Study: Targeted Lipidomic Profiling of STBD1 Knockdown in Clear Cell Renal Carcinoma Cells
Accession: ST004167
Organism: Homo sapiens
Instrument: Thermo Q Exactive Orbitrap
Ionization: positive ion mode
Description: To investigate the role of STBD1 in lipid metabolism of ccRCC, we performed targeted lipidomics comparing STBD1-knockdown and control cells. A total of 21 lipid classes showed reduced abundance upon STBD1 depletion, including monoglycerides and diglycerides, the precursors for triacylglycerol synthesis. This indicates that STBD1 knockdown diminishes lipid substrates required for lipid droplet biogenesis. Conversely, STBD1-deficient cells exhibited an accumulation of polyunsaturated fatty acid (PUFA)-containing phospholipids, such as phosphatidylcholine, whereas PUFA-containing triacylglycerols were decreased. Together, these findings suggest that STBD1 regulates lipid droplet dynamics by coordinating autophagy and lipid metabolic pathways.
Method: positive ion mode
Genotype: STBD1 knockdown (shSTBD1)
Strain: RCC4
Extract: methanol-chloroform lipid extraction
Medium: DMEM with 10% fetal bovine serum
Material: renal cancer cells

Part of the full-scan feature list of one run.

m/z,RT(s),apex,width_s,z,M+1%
830.5931,604,3.5e4,13,-,-
790.0772,604,3.1e4,17,-,-
812.5551,605,2.2e5,13,1,41
860.6157,605,2.2e5,17,1,57
816.5873,605,1.8e5,13,1,48
881.5611,605,8.9e4,13,-,-
635.5400,605,7.0e4,6,-,-
781.6443,605,6.2e4,8,-,-
802.5800,605,6.1e4,11,2,64
679.5068,605,5.7e4,6,-,-
816.0924,605,4.3e4,8,-,-
832.6574,605,4.0e4,9,-,-
956.4993,605,3.9e4,9,-,-
350.2667,605,3.4e4,14,-,-
213.1120,605,3.2e4,13,-,-
330.2637,605,3.1e4,20,-,-
377.3262,605,3.1e4,34,-,-
243.1227,605,3.0e4,19,-,-
239.1641,605,2.5e4,20,-,-
726.5432,607,5.1e5,9,1,48
864.5711,607,3.0e5,11,1,48
640.6242,607,1.6e5,6,-,-
421.4013,607,1.1e5,6,-,-
834.5622,607,6.6e4,14,1,61
271.2266,607,5.8e4,44,-,-
776.7717,607,4.4e4,8,-,-
770.5098,607,4.1e4,6,-,-
932.5597,607,3.7e4,13,-,-
844.6163,608,3.2e5,42,-,-
508.5819,608,1.9e5,8,1,33
605.6348,608,1.5e5,6,-,-
538.5928,608,1.4e5,8,1,31
239.1485,608,6.8e4,19,-,-
314.2770,608,2.8e4,19,-,-
792.5885,610,4.5e5,20,1,46
730.6197,610,4.0e5,8,1,45
848.6530,610,3.3e5,13,1,48
810.5581,610,1.8e5,11,1,65
890.5861,610,1.7e5,9,1,47
663.4953,610,1.7e5,8,1,58
658.5410,610,1.0e5,6,1,56
838.5737,610,8.8e4,19,1,51
226.9513,610,4.4e4,24,-,-
817.7982,610,3.6e4,33,-,-
778.6461,610,3.3e4,9,-,-
267.2316,610,3.1e4,19,-,-
217.1950,610,2.4e4,9,-,-
574.5174,611,5.8e5,6,1,36
534.5249,611,3.2e5,6,-,-
552.5356,611,2.2e5,6,-,-
758.5426,611,1.7e5,13,1,60
828.6324,611,1.5e5,6,-,-
607.5666,611,1.2e5,6,-,-
1490.9073,611,9.5e4,6,-,-
715.7187,611,9.5e4,8,1,41
1468.9263,611,9.0e4,8,1,96
870.6348,611,8.1e4,13,1,56
395.4054,611,5.9e4,31,-,-
215.1278,611,4.7e4,38,-,-
783.0872,611,3.9e4,8,-,-
928.6018,611,3.5e4,11,-,-
633.5822,613,4.1e5,9,1,41
540.5355,613,4.1e5,8,1,37
562.5174,613,2.5e5,6,-,-
910.6379,613,1.3e5,6,-,-
915.5941,613,1.2e5,6,1,56
893.6115,613,1.1e5,9,1,50
937.5755,613,5.6e4,6,-,-
338.0926,613,4.8e4,23,-,-
774.0555,613,4.8e4,10,-,-
536.1659,613,3.7e4,22,-,-
249.1847,613,3.2e4,19,-,-
228.2320,613,2.8e4,19,-,-
822.5403,615,1.8e5,10,-,-
820.5848,615,1.5e5,6,1,48
904.5615,615,9.8e4,11,1,48
1466.1886,615,4.4e4,11,-,-
707.5415,615,4.2e4,27,-,-
742.5360,615,3.2e4,14,-,-
725.5564,615,3.0e4,6,-,-
804.5911,616,2.4e5,9,1,53
746.6767,616,1.8e5,14,1,46
689.5116,616,1.5e5,6,1,54
684.5560,616,1.2e5,8,-,-
452.4830,616,9.5e4,6,-,-
1265.8467,616,9.2e4,6,1,82
1287.8281,616,8.1e4,8,-,-
1514.1880,616,8.1e4,6,1,89
637.5552,616,6.6e4,16,-,-
1488.1689,616,5.9e4,6,1,98
277.2162,616,5.3e4,41,-,-
852.5620,616,5.3e4,11,-,-
1546.1525,616,4.7e4,12,-,-
768.6601,616,4.3e4,6,-,-
294.9517,616,4.1e4,19,-,-
1142.3884,616,3.4e4,6,-,-
784.5598,618,5.1e5,13,1,43
836.5757,618,4.6e5,11,1,58
676.5282,618,3.9e5,9,1,37
1154.7549,618,1.8e5,6,1,57
784.6212,618,1.1e5,16,1,49
1132.7727,618,9.0e4,8,1,95
747.5399,618,7.9e4,11,-,-
862.5918,618,7.2e4,8,-,-
489.9450,618,6.5e4,20,2,66
747.5532,618,5.8e4,11,-,-
890.5253,618,5.0e4,6,-,-
805.6641,618,4.4e4,19,-,-
830.5586,618,3.6e4,17,-,-
705.5887,618,2.2e4,10,-,-
589.5671,619,1.5e5,6,-,-
826.5438,619,1.0e5,12,1,68
629.5511,619,6.3e4,8,-,-
571.4613,619,2.5e4,22,-,-
792.5519,621,2.9e5,9,1,39
845.6194,621,1.9e5,44,-,-
814.5338,621,1.0e5,9,-,-
776.5163,621,6.7e4,14,-,-
746.5123,622,4.1e5,12,1,53
754.5351,622,1.9e5,9,1,59
814.4953,622,1.4e5,11,1,33
1448.1416,622,1.1e5,6,1,51
1470.1253,622,1.0e5,8,1,86
1492.1054,622,9.7e4,8,1,77
591.5347,622,9.7e4,8,-,-
250.9876,622,5.6e4,33,-,-
265.2160,622,5.6e4,44,-,-
758.5704,624,6.4e5,11,1,45
561.5246,624,3.5e5,9,1,31
826.6324,624,3.3e5,11,1,49
462.2979,624,2.5e5,8,1,25
1454.0966,624,2.4e5,6,1,77
480.3087,624,2.4e5,9,1,27
611.5408,624,2.0e5,8,1,40
1404.0826,624,1.8e5,6,1,68
339.2893,624,1.6e5,11,-,-
1476.0740,624,1.6e5,5,1,70
803.6640,624,1.5e5,6,1,80
593.6344,624,1.3e5,8,-,-
733.5935,624,1.1e5,9,-,-
364.2609,624,1.1e5,8,-,-
1504.1059,624,9.9e4,6,-,-
1520.1321,624,9.5e4,11,1,99
1426.0623,624,9.4e4,6,-,-
863.6344,624,8.9e4,9,-,-
1498.1540,624,8.0e4,9,1,86
1534.1181,624,7.6e4,5,-,-
484.2827,624,7.5e4,9,-,-
740.4958,624,7.2e4,8,-,-
790.5121,624,7.1e4,6,-,-
1474.1528,624,7.1e4,6,-,-
1506.1045,624,6.6e4,6,-,-
1498.0593,624,6.6e4,6,-,-
854.6820,624,6.3e4,6,-,-
889.6498,624,5.8e4,9,-,-
1485.1076,624,5.5e4,6,-,-
1519.1229,624,4.4e4,14,-,-
536.5772,624,3.9e4,14,-,-
749.5890,624,3.9e4,14,-,-
738.6479,624,3.6e4,27,-,-
516.3324,624,3.3e4,25,-,-
796.5242,625,3.5e5,9,1,52
966.6870,625,1.5e5,6,1,68
502.2928,625,8.9e4,8,-,-
1480.1108,625,8.6e4,6,1,109
430.4262,625,8.5e4,8,-,-
780.5510,625,8.5e4,16,1,43
848.6140,625,8.4e4,12,-,-
355.2841,625,8.0e4,90,-,-
864.5111,625,7.6e4,8,1,54
1542.1211,625,7.3e4,8,-,-
392.2909,625,6.5e4,11,-,-
1526.0881,625,5.6e4,6,-,-
1430.0937,625,5.0e4,9,-,-
502.3165,625,4.8e4,42,-,-
313.2371,625,4.5e4,33,-,-
474.2852,625,4.4e4,42,-,-
789.6499,625,4.2e4,6,-,-
408.3686,625,3.2e4,14,-,-
936.6559,625,3.1e4,6,-,-
830.6796,625,2.8e4,12,-,-
800.5580,627,5.1e5,14,1,54
890.6639,627,4.9e5,15,1,62
940.6706,627,2.7e5,8,1,48
587.5402,627,5.0e4,9,-,-
285.2058,627,4.6e4,41,-,-
527.4348,627,4.3e4,14,-,-
341.2684,627,3.1e4,8,-,-
750.5383,628,3.7e5,9,1,58
678.5436,628,2.2e5,9,1,39
822.5399,628,2.1e5,11,1,43
912.6459,628,1.7e5,15,1,54
659.5980,628,1.2e5,11,1,40
918.6875,628,9.6e4,6,-,-
283.2631,628,2.5e4,17,-,-
772.5264,630,1.5e5,12,1,53
437.1938,630,5.4e4,41,-,-
840.5120,630,5.0e4,6,-,-
724.5573,630,4.2e4,11,-,-
886.6303,632,4.0e5,9,1,50
